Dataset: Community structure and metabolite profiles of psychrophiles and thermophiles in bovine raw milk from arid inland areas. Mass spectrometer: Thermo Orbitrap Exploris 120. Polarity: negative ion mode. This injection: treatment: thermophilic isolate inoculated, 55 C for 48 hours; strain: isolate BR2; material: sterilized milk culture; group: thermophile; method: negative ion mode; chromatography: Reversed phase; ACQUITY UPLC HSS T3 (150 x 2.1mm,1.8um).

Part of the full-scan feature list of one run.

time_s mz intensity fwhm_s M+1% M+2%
40 322.808 2.2e4 3 - -
40 256.891 2.0e4 2 - -
40 238.880 1.9e4 3 - -
40 227.937 1.7e4 3 - -
40 180.891 1.7e4 2 - -
40 236.884 1.3e5 3 - -
40 176.917 7.3e4 3 - -
40 292.896 5.7e4 2 - -
40 172.939 4.9e4 2 - -
40 278.839 4.2e4 3 - -
40 293.900 3.8e4 3 - -
40 307.894 3.5e4 3 - -
40 348.815 3.5e4 3 - -
40 428.810 2.9e4 3 - -
40 435.921 2.9e4 2 - -
40 262.836 2.8e4 3 - -
40 412.846 2.2e4 3 - -
40 329.954 1.7e4 2 - -
40 714.863 1.4e4 1 - -
40 331.949 1.9e5 3 18 -
40 195.927 1.4e5 3 - -
40 145.015 1.1e5 4 - -
40 290.841 6.3e4 2 17 -
40 314.878 6.3e4 3 - -
40 277.843 5.7e4 2 - -
40 274.026 5.6e4 2 - -
40 275.817 5.6e4 2 - -
40 315.054 3.6e4 2 - -
40 343.948 2.2e4 2 - -
40 571.837 1.8e4 2 - -
40 195.860 1.8e4 2 - -
40 292.820 1.6e4 1 - -
40 311.872 1.4e4 2 - -
40 272.830 1.3e4 2 - -
40 168.982 1.4e5 3 - -
40 112.938 1.3e5 3 - -
40 117.020 1.1e5 4 - -
40 254.928 4.5e4 3 - -
40 200.954 3.3e4 2 - -
40 154.966 3.0e4 3 - -
40 198.919 2.4e4 2 - -
40 161.010 1.6e4 3 - -
41 296.895 9.3e4 3 - -
41 300.930 9.0e4 3 12 -
41 287.922 4.2e4 2 - -
41 332.838 3.1e4 3 - -
41 323.008 2.1e4 3 - -
41 743.945 1.6e4 2 - -
41 180.982 1.5e4 3 - -
41 457.890 1.5e4 3 - -
41 298.972 8.5e4 3 - -
41 192.895 7.9e4 2 - -
41 251.868 6.7e4 3 - -
41 233.940 6.0e4 4 25 -
41 103.004 5.3e4 3 - -
41 171.911 4.0e4 3 - -
41 184.959 3.2e4 2 - -
41 318.999 2.9e4 3 - -
41 308.993 2.9e4 3 - -
41 152.987 2.5e4 4 - -
41 181.051 2.2e4 3 - -
41 324.967 2.0e4 3 - -
41 163.888 1.9e4 3 - -
41 166.015 1.8e4 3 - -
41 115.921 1.7e4 23 - -
41 218.906 1.7e4 4 - -
41 211.002 1.6e4 2 - -
41 174.989 1.4e4 4 - -
41 303.054 1.4e4 2 - -
41 416.981 1.4e4 2 - -
41 288.988 1.3e4 3 - -
41 201.005 1.4e5 3 - -
41 215.937 1.1e5 4 13 -
41 126.950 9.4e4 4 - -
41 100.934 7.4e4 5 - -
41 144.960 6.3e4 4 - -
41 264.945 5.6e4 2 - -
41 302.946 5.1e4 2 - -
41 180.883 3.5e4 4 - -
41 300.988 3.5e4 2 - -
41 182.998 2.8e4 3 - -
41 230.946 2.7e4 3 - -
41 202.915 2.7e4 2 - -
41 221.031 1.8e4 3 - -
41 144.916 1.6e4 3 - -
41 234.938 1.6e4 3 - -
41 294.843 1.3e4 3 - -
42 354.062 7.2e4 2 - -
42 203.020 5.5e4 2 - -
42 163.041 3.8e4 3 - -
42 116.007 3.0e4 4 - -
42 138.033 2.9e4 3 - -
42 262.903 2.4e4 4 - -
42 226.919 2.1e4 4 - -
42 268.050 1.9e4 2 - -
42 350.019 1.8e4 1 - -
42 164.036 1.4e4 19 - -
42 227.024 1.4e4 3 - -
42 312.857 1.2e5 3 - -
42 216.982 1.1e5 2 - -
42 197.046 9.4e4 3 12 -
42 153.056 8.9e4 3 - -
42 309.857 8.6e4 2 - -
42 147.030 7.0e4 3 - -
42 310.856 6.9e4 3 - -
42 306.858 6.4e4 2 - -
42 379.035 6.0e4 2 - -
42 398.806 5.2e4 1 - -
42 308.856 4.7e4 1 - -
42 311.857 4.7e4 3 - -
42 270.926 3.8e4 2 - -
42 218.945 2.9e4 2 - -
42 273.973 2.5e4 2 - -
42 392.808 2.4e4 1 - -
42 321.967 2.4e4 1 - -
42 285.967 2.2e4 4 - -
42 351.978 1.9e4 1 - -
42 370.885 1.6e4 2 - -
42 139.004 1.3e4 4 - -
42 314.966 1.6e5 1 17 -
42 321.030 1.0e5 2 14 -
42 434.860 9.9e4 1 - -
42 246.993 9.1e4 2 - -
42 372.809 7.7e4 1 - -
42 217.854 7.0e4 1 - -
42 235.992 6.2e4 3 - -
42 433.861 4.4e4 1 - -
42 313.970 4.2e4 1 - -
42 430.860 3.8e4 1 - -
42 242.874 3.4e4 3 - -
42 373.809 3.3e4 1 - -
42 214.860 3.0e4 2 - -
42 273.953 2.6e4 2 - -
42 394.869 2.1e4 1 - -
42 375.061 2.0e4 1 - -
42 394.805 2.0e4 1 - -
42 218.853 1.5e4 1 - -
42 368.882 1.4e4 1 - -
42 273.884 1.6e5 1 - -
42 359.066 1.4e5 2 14 -
42 240.871 9.0e4 3 - -
42 316.891 8.8e4 2 23 -
42 273.892 7.4e4 1 - -
42 431.861 7.4e4 1 - -
42 234.873 6.9e4 2 - -
42 237.872 6.9e4 1 - -
42 432.860 6.8e4 1 - -
42 238.871 6.4e4 3 - -
42 350.863 5.8e4 2 - -
42 340.797 5.3e4 1 - -
42 274.881 5.2e4 1 - -
42 428.861 5.1e4 1 - -
42 376.858 4.8e4 1 - -
42 436.862 4.3e4 1 - -
42 337.798 3.8e4 1 - -
42 290.982 3.7e4 1 - -
42 338.796 3.6e4 1 - -
42 239.872 3.6e4 3 - -
42 334.799 3.4e4 1 - -
42 298.061 3.0e4 2 - -
42 339.797 2.9e4 1 - -
42 112.955 2.3e4 1 - -
42 315.895 2.2e4 1 - -
42 583.131 1.7e4 3 - -
42 389.077 1.4e4 2 - -
43 390.915 2.1e4 2 - -
43 174.049 1.3e5 2 - -
43 177.904 1.0e5 1 - -
43 414.925 9.0e4 1 - -
43 145.051 8.5e4 3 - -
43 153.020 6.4e4 1 - -
43 158.083 5.1e4 4 - -
43 413.926 4.2e4 1 - -
43 396.915 3.9e4 2 - -
43 352.899 3.8e4 2 - -
43 175.062 3.8e4 3 - -
43 228.985 3.6e4 1 - -
43 410.924 3.5e4 1 - -
43 394.915 2.8e4 2 - -
43 403.093 2.0e4 1 - -
43 238.084 1.8e5 1 - -
43 290.873 1.8e5 1 - -
43 199.806 1.6e5 1 - -
43 258.838 1.6e5 1 - -
43 149.046 1.5e5 2 - -
43 295.872 1.5e5 1 - -
43 352.912 1.4e5 1 - -
43 256.837 1.3e5 1 - -
43 197.023 1.3e5 1 - -
43 212.105 1.3e5 1 - -
43 239.004 1.3e5 2 - -
43 276.933 1.2e5 2 - -
43 239.093 1.2e5 1 - -
43 236.800 1.2e5 3 - -
43 255.838 1.1e5 1 - -
43 356.915 1.1e5 1 - -
43 232.802 1.1e5 3 - -
43 351.914 1.1e5 1 - -
43 189.041 1.1e5 1 - -
43 348.915 1.0e5 1 - -
43 329.924 9.5e4 1 - -
43 298.873 9.3e4 1 - -
43 254.940 9.2e4 1 - -
43 105.020 8.9e4 1 - -
43 353.913 8.6e4 1 - -
43 350.912 8.3e4 1 - -
43 197.959 8.1e4 2 - -
43 215.878 8.0e4 1 - -
43 177.041 7.9e4 2 - -
43 228.804 7.8e4 3 - -
43 234.932 7.4e4 2 - -
43 163.062 7.0e4 1 - -
43 358.898 6.8e4 1 - -
43 138.890 6.7e4 5 - -
43 204.031 6.2e4 1 - -
43 144.031 6.2e4 2 - -
43 233.013 6.1e4 1 - -
43 165.838 5.6e4 1 - -
43 349.024 5.5e4 1 - -
43 327.077 5.4e4 2 - -
43 234.799 5.1e4 1 - -
43 251.946 5.1e4 2 - -
43 142.051 4.9e4 7 - -
43 212.884 4.9e4 1 - -
43 308.100 4.8e4 1 - -
43 355.899 4.8e4 1 - -
43 163.841 4.4e4 1 - -
43 160.026 4.4e4 3 - -
43 127.040 4.3e4 1 - -
43 175.025 4.1e4 1 - -
43 249.062 4.1e4 2 - -
43 173.082 4.1e4 3 - -
43 199.020 4.0e4 1 - -
43 116.036 3.9e4 5 - -
43 148.864 3.9e4 1 - -
43 234.041 3.8e4 3 - -
43 255.055 3.8e4 1 - -
43 398.917 3.7e4 1 - -
43 411.116 3.6e4 3 - -
43 314.859 3.5e4 2 - -
43 214.881 3.5e4 1 - -
43 173.057 3.3e4 3 - -
43 466.030 3.1e4 3 - -
43 219.052 3.1e4 3 - -
43 253.942 3.0e4 1 - -
43 245.044 2.9e4 2 - -
43 371.076 2.9e4 1 - -
43 275.936 2.6e4 1 - -
43 186.078 2.4e4 1 - -
43 174.041 2.1e4 3 - -
43 126.031 2.0e4 4 - -
43 205.036 2.0e4 5 - -
43 261.008 1.9e4 2 - -
43 203.057 1.8e4 2 - -
43 155.047 1.5e4 1 - -
44 236.078 1.8e5 2 - -
44 337.079 1.8e5 3 - -
44 296.886 1.5e5 1 - -
44 295.888 1.5e5 1 - -
44 292.889 1.4e5 1 - -
44 230.802 1.3e5 3 - -
44 294.886 1.2e5 1 - -
44 297.887 1.1e5 1 - -
44 146.867 1.1e5 2 - -
44 193.036 1.0e5 2 - -
44 144.870 9.7e4 1 - -
44 231.803 7.9e4 3 - -
44 323.066 7.4e4 3 - -
44 252.845 5.7e4 3 - -
44 154.869 5.7e4 3 - -
44 355.089 5.2e4 1 - -
44 250.844 4.1e4 1 - -
44 429.127 4.1e4 2 - -
44 199.955 3.0e4 2 - -
44 249.846 2.9e4 2 - -
44 427.111 2.8e4 2 - -
44 246.847 2.7e4 2 - -
44 248.844 2.6e4 2 - -
44 238.914 2.6e4 3 - -
44 216.089 1.9e4 3 - -
44 132.887 1.7e5 2 - -
44 234.921 1.7e5 1 - -
44 290.905 1.6e5 1 - -
44 336.900 1.5e5 2 18 -
44 172.958 1.1e5 2 - -
44 184.859 6.2e4 2 - -
44 181.858 5.1e4 2 - -
44 152.873 4.9e4 3 - -
44 138.921 4.3e4 3 - -
44 335.903 4.0e4 1 - -
44 154.948 3.6e4 1 - -
44 140.918 2.8e4 2 - -
44 357.105 2.6e4 3 - -
44 268.876 2.3e4 1 - -
44 785.007 2.3e4 1 - -
44 370.870 2.1e4 1 - -
44 160.893 1.8e4 5 - -
44 114.020 1.6e4 3 - -
44 182.862 1.7e5 3 - -
44 171.947 1.3e5 2 - -
44 182.857 1.3e5 2 - -
44 838.008 5.7e4 1 - -
44 311.913 5.1e4 2 - -
44 179.857 5.0e4 2 - -
44 270.976 4.3e4 1 - -
44 838.675 3.7e4 1 - -
44 140.976 3.7e4 1 - -
44 278.930 3.2e4 1 - -
44 142.973 3.1e4 1 - -
44 154.899 2.9e4 2 - -
44 226.969 2.7e4 1 - -
44 156.896 2.6e4 3 - -
44 836.012 2.1e4 1 - -
44 137.874 2.1e4 1 - -
44 193.980 1.5e4 2 - -
44 159.894 1.5e4 3 - -
44 250.881 1.3e5 2 - -
44 854.242 1.1e5 2 74 -
44 100.934 1.1e5 2 - -
44 248.881 8.4e4 2 - -
44 180.856 5.1e4 3 - -
44 935.268 5.0e4 2 - -
44 304.947 4.1e4 1 - -
44 195.977 2.9e4 2 - -
45 252.882 1.7e5 2 - -
45 249.882 1.1e5 2 - -
45 246.883 1.1e5 2 - -
45 251.882 6.7e4 2 - -
45 254.884 5.0e4 2 - -
45 172.062 4.3e4 3 - -
45 144.924 4.0e4 2 - -
45 126.020 3.0e4 2 - -
45 204.088 1.7e5 2 - -
45 179.861 1.4e5 3 - -
45 159.906 1.2e5 1 - -
45 203.068 2.5e4 2 - -
45 629.186 2.4e4 1 - -
45 167.022 2.3e4 1 - -
45 170.997 1.7e5 2 - -
45 309.120 1.6e5 2 - -
45 189.862 1.3e5 1 - -
45 395.076 1.0e5 1 - -
45 365.065 8.4e4 2 - -
45 328.090 6.7e4 1 - -
45 936.268 5.3e4 2 - -
45 160.062 5.2e4 3 - -
45 450.107 5.1e4 1 - -
45 321.007 5.1e4 1 - -
45 674.702 5.0e4 2 - -
45 329.089 4.8e4 2 - -
45 193.855 4.6e4 2 - -
45 215.068 4.2e4 2 - -
45 140.987 3.5e4 1 - -
45 367.062 3.0e4 2 - -
45 315.086 1.8e4 1 - -
46 616.176 1.8e5 2 72 -
46 593.173 1.2e5 2 33 -
46 187.037 1.1e5 3 - -
46 374.074 1.1e5 1 - -
46 191.859 1.0e5 1 - -
46 697.203 9.6e4 2 78 -
46 273.008 8.0e4 2 - -
46 216.881 7.7e4 2 - -
46 755.225 6.4e4 2 50 -
46 159.030 4.0e4 3 - -
46 158.046 3.3e4 1 - -
46 478.143 1.8e5 2 - -
46 259.821 1.7e5 1 - -
46 674.200 1.6e5 2 47 -
46 258.823 1.6e5 1 - -
46 155.866 1.4e5 2 - -
46 186.925 1.3e5 2 - -
46 263.818 1.2e5 1 - -
46 680.217 1.2e5 2 - -
46 188.057 9.8e4 2 - -
46 169.835 9.2e4 3 - -
46 212.105 9.1e4 4 - -
46 161.914 7.9e4 4 - -
46 359.099 6.9e4 3 - -
46 313.976 5.9e4 1 - -
46 292.105 5.4e4 2 - -
46 217.084 5.3e4 2 - -
46 585.087 5.0e4 1 - -
46 191.020 4.6e4 2 - -
46 171.832 4.3e4 3 - -
46 196.026 4.2e4 2 - -
46 540.170 3.5e4 1 - -
46 760.241 1.7e5 3 60 -
46 243.019 1.2e5 3 - -
46 213.951 8.3e4 1 - -
46 212.944 6.2e4 1 - -
46 783.243 5.5e4 2 - -
46 201.803 5.1e4 2 - -
46 174.078 3.5e4 3 - -
47 103.040 8.5e4 3 - -
47 211.029 5.4e4 3 - -
47 841.268 4.4e4 3 - -
47 702.719 1.1e5 3 - -
47 639.067 7.8e4 1 - -
47 150.890 5.0e4 2 - -
